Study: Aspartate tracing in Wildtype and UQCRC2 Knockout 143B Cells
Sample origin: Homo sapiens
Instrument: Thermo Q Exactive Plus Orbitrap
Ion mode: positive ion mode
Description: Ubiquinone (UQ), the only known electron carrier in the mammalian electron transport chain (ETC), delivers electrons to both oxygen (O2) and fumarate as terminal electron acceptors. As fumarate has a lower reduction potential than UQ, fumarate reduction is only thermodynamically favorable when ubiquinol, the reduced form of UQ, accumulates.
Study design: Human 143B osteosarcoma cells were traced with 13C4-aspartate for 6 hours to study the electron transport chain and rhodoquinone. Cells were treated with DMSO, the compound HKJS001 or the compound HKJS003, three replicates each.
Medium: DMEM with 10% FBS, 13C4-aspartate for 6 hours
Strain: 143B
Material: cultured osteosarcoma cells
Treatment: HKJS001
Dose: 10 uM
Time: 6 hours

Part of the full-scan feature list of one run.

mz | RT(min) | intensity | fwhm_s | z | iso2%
74.097 | 0.15 | 1.5e7 | 6 | - | -
74.097 | 0.20 | 1.5e7 | 28 | - | -
171.113 | 0.20 | 1.5e6 | 16 | - | -
114.091 | 0.24 | 6.3e5 | 13 | - | -
144.982 | 0.41 | 2.1e6 | 6 | - | -
114.091 | 0.44 | 6.0e5 | 25 | - | -
113.107 | 0.46 | 1.4e6 | 32 | - | -
111.092 | 0.46 | 9.1e5 | 63 | - | -
88.076 | 0.49 | 6.0e6 | 20 | - | -
118.086 | 0.49 | 1.2e6 | 32 | - | -
74.097 | 0.61 | 1.1e7 | 18 | - | -
171.149 | 0.61 | 7.2e6 | 15 | - | -
144.982 | 0.61 | 4.1e6 | 6 | 1 | 40
103.956 | 0.61 | 2.9e5 | 6 | - | -
74.097 | 0.90 | 9.2e6 | 32 | - | -
88.076 | 0.90 | 6.2e6 | 6 | - | -
88.076 | 1.00 | 6.1e6 | 6 | - | -
171.149 | 1.07 | 7.5e6 | 19 | - | -
88.076 | 1.07 | 6.6e6 | 7 | - | -
114.091 | 1.14 | 6.3e5 | 23 | - | -
171.149 | 1.17 | 7.4e6 | 9 | - | -
144.982 | 1.19 | 2.8e6 | 7 | 1 | 45
171.149 | 1.29 | 7.4e6 | 6 | - | -
88.076 | 1.29 | 6.5e6 | 28 | - | -
144.982 | 1.29 | 2.3e6 | 7 | - | -
139.123 | 1.34 | 7.7e5 | 61 | - | -
130.159 | 1.36 | 9.2e6 | 57 | 1 | -
385.273 | 1.39 | 2.8e5 | 7 | - | -
627.534 | 1.41 | 7.0e5 | 7 | 1 | 13
904.589 | 1.41 | 5.5e5 | 7 | 1 | 23
520.508 | 1.41 | 3.5e5 | 9 | 1 | -
625.518 | 1.41 | 3.0e5 | 7 | 1 | -
838.558 | 1.41 | 3.0e5 | 7 | 1 | -
520.354 | 1.41 | 2.8e5 | 7 | 1 | -
391.284 | 1.44 | 1.9e6 | 7 | 1 | -
436.341 | 1.44 | 1.6e6 | 7 | 1 | -
830.568 | 1.44 | 9.7e5 | 10 | 1 | -
854.568 | 1.44 | 7.8e5 | 9 | 1 | -
663.453 | 1.44 | 6.0e5 | 9 | 1 | -
708.510 | 1.44 | 5.1e5 | 9 | 1 | 14
